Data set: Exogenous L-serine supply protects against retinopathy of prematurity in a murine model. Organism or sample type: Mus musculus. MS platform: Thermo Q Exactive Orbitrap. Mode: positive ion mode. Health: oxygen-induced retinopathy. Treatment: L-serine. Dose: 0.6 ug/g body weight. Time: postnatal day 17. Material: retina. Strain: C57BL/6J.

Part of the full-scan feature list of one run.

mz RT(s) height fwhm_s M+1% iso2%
174.038 540 1.1e5 8 - -
160.042 540 3.7e4 17 - -
307.043 540 2.3e4 6 - -
150.077 540 2.2e4 12 - -
130.061 542 3.0e4 8 - -
164.091 542 2.2e4 25 - -
217.118 543 1.3e5 11 - -
284.010 543 1.2e5 7 13 -
86.060 543 8.3e4 40 - -
129.102 543 5.5e4 16 - -
379.127 543 3.8e4 8 - -
186.075 543 3.6e4 17 - -
138.055 543 3.6e4 32 - -
398.129 543 2.6e4 9 - -
284.184 544 1.7e5 11 9 -
310.113 544 9.1e4 9 - -
527.183 544 7.3e4 17 27 -
240.108 544 5.1e4 13 - -
346.053 544 4.6e4 11 - -
90.092 544 4.3e4 128 - -
322.036 544 3.6e4 11 - -
145.013 544 3.2e4 7 - -
177.087 544 3.1e4 16 - -
404.122 544 2.9e4 13 - -
191.110 544 2.2e4 26 - -
88.459 544 2.2e4 18 - -
109.051 546 4.5e4 14 - -
206.102 546 2.7e4 13 - -
83.061 547 5.3e4 64 - -
136.042 547 4.2e4 11 - -
136.027 547 2.2e4 17 - -
90.055 548 1.3e5 10 - -
103.955 548 9.8e4 12 - -
136.014 548 2.8e4 13 - -
160.096 550 7.9e4 12 - -
134.046 550 6.5e4 16 - -
151.536 550 2.9e4 16 - -
152.579 550 2.4e4 16 - -
152.088 551 6.5e4 9 - -
128.045 551 4.4e4 18 - -
142.086 551 3.2e4 14 - -
372.198 551 3.0e4 20 - -
387.046 551 2.8e4 18 - -
151.048 551 2.7e4 10 - -
430.156 552 9.3e4 16 18 -
574.093 552 8.9e4 10 23 -
144.133 552 4.1e4 12 - -
169.072 552 3.9e4 35 - -
120.065 553 6.5e4 12 - -
227.113 553 5.2e4 12 - -
103.076 553 2.9e4 41 - -
198.123 553 2.7e4 29 - -
257.123 555 3.1e4 15 - -
134.117 555 2.3e4 14 - -
300.119 556 1.0e5 12 - -
605.145 556 6.9e4 21 - -
105.954 556 5.5e4 17 - -
269.106 556 3.9e4 51 - -
457.189 556 3.2e4 8 - -
217.067 556 2.4e4 13 - -
611.153 556 2.2e4 6 - -
218.113 556 2.1e4 10 - -
103.955 557 1.1e5 8 - -
267.133 557 8.8e4 10 19 -
113.035 557 7.5e4 10 - -
224.112 557 7.3e4 14 - -
88.051 557 7.2e4 27 - -
95.024 557 5.0e4 12 - -
328.062 557 3.8e4 14 - -
334.138 559 1.6e5 10 16 -
144.951 559 3.2e4 10 - -
145.014 559 3.2e4 7 - -
132.964 559 2.9e4 25 - -
246.094 561 3.3e4 10 - -
234.917 561 2.7e4 8 - -
257.073 561 2.2e4 10 - -
254.068 563 2.2e5 14 - -
139.097 563 5.3e4 17 - -
276.050 563 4.2e4 13 - -
258.075 563 3.2e4 9 - -
85.040 563 2.2e4 10 - -
145.979 565 2.7e4 26 - -
229.049 566 2.1e5 27 - -
244.078 566 1.0e5 17 - -
629.043 566 4.9e4 5 - -
78.327 566 4.8e4 19 - -
115.123 566 3.3e4 81 - -
243.169 568 7.8e4 10 - -
100.646 568 7.1e4 8 - -
78.357 568 6.8e4 16 - -
115.537 568 6.8e4 11 - -
84.683 568 6.5e4 14 - -
69.892 568 6.4e4 10 - -
69.868 568 4.1e4 18 - -
78.389 568 3.9e4 19 - -
120.047 568 3.7e4 13 - -
91.205 568 3.1e4 20 - -
203.910 569 1.4e5 7 - -
204.280 569 1.1e5 8 - -
162.112 569 9.5e4 14 - -
203.963 569 8.5e4 18 - -
157.260 569 7.9e4 14 - -
133.996 569 7.1e4 12 - -
69.893 569 6.4e4 15 - -
279.576 569 5.9e4 16 - -
67.007 569 5.2e4 22 - -
84.639 569 4.8e4 5 - -
78.356 569 4.6e4 8 - -
100.112 571 1.3e5 12 - -
84.684 571 1.1e5 11 - -
78.358 571 9.6e4 16 - -
462.156 571 9.1e4 14 - -
353.839 571 8.5e4 18 - -
78.359 571 8.5e4 11 - -
119.113 571 8.4e4 15 - -
69.894 571 6.5e4 10 - -
78.360 571 6.5e4 8 - -
226.457 571 4.5e4 19 - -
100.602 571 4.4e4 14 - -
115.542 571 4.3e4 12 - -
67.310 571 4.2e4 14 - -
83.790 571 4.0e4 11 - -
98.984 572 1.8e5 11 - -
407.238 572 9.6e4 6 - -
139.123 572 9.3e4 29 - -
133.997 572 8.9e4 15 - -
88.459 572 8.4e4 12 - -
905.828 572 8.2e4 14 - -
157.262 572 7.8e4 14 - -
203.323 572 7.7e4 15 - -
118.039 572 7.6e4 12 - -
173.020 572 7.6e4 4 - -
90.491 572 6.5e4 11 - -
629.051 572 6.3e4 11 - -
88.399 572 5.7e4 12 - -
327.028 572 5.6e4 7 - -
102.090 572 5.5e4 15 - -
117.993 572 5.5e4 12 - -
69.868 572 5.4e4 18 - -
100.646 572 5.3e4 18 - -
115.539 572 5.3e4 18 - -
91.686 572 5.3e4 8 - -
121.945 572 4.9e4 7 - -
93.896 572 4.2e4 12 - -
85.939 572 4.1e4 15 - -
84.519 572 4.0e4 11 - -
82.746 572 3.3e4 13 - -
321.201 573 2.3e5 10 - -
81.045 573 1.7e5 16 - -
102.091 573 1.6e5 12 - -
74.024 573 1.6e5 12 - -
204.334 573 1.3e5 8 - -
305.046 573 1.1e5 8 - -
235.164 573 1.1e5 8 - -
221.863 573 8.8e4 20 - -
574.778 573 8.3e4 7 - -
291.020 573 8.0e4 10 - -
285.012 573 7.8e4 7 - -
462.162 573 7.3e4 11 - -
78.360 573 5.5e4 9 - -
187.154 573 5.1e4 15 - -
67.768 573 5.0e4 16 - -
134.000 573 4.6e4 7 - -
69.011 573 4.6e4 15 - -
88.857 573 4.4e4 12 - -
92.658 573 4.3e4 17 - -
204.271 573 3.9e4 11 - -
80.915 573 3.8e4 15 - -
78.389 573 3.6e4 19 - -
86.821 573 3.6e4 16 - -
90.966 573 3.2e4 12 - -
83.580 573 3.0e4 14 - -
78.376 573 3.0e4 10 - -
206.047 575 1.5e5 8 - -
203.314 575 1.3e5 12 - -
204.282 575 9.0e4 8 - -
85.014 575 8.5e4 14 - -
117.730 575 7.6e4 11 - -
88.459 575 6.6e4 16 - -
102.128 575 6.5e4 68 - -
88.460 575 6.0e4 11 - -
78.328 575 5.8e4 19 - -
118.444 575 5.8e4 5 - -
100.648 575 4.9e4 7 - -
87.717 575 4.7e4 15 - -
79.533 575 4.6e4 11 - -
86.158 575 4.5e4 15 - -
88.457 575 4.3e4 16 - -
83.370 575 4.2e4 12 - -
95.929 575 3.8e4 11 - -
160.060 576 1.4e5 8 - -
203.964 576 1.1e5 5 - -
258.108 576 1.0e5 15 - -
100.647 576 7.3e4 11 - -
100.112 576 5.0e4 12 - -
123.084 576 3.9e4 88 - -
126.066 577 2.4e5 12 - -
224.094 577 1.7e5 64 - -
249.053 577 1.7e5 8 - -
239.000 577 1.0e5 37 - -
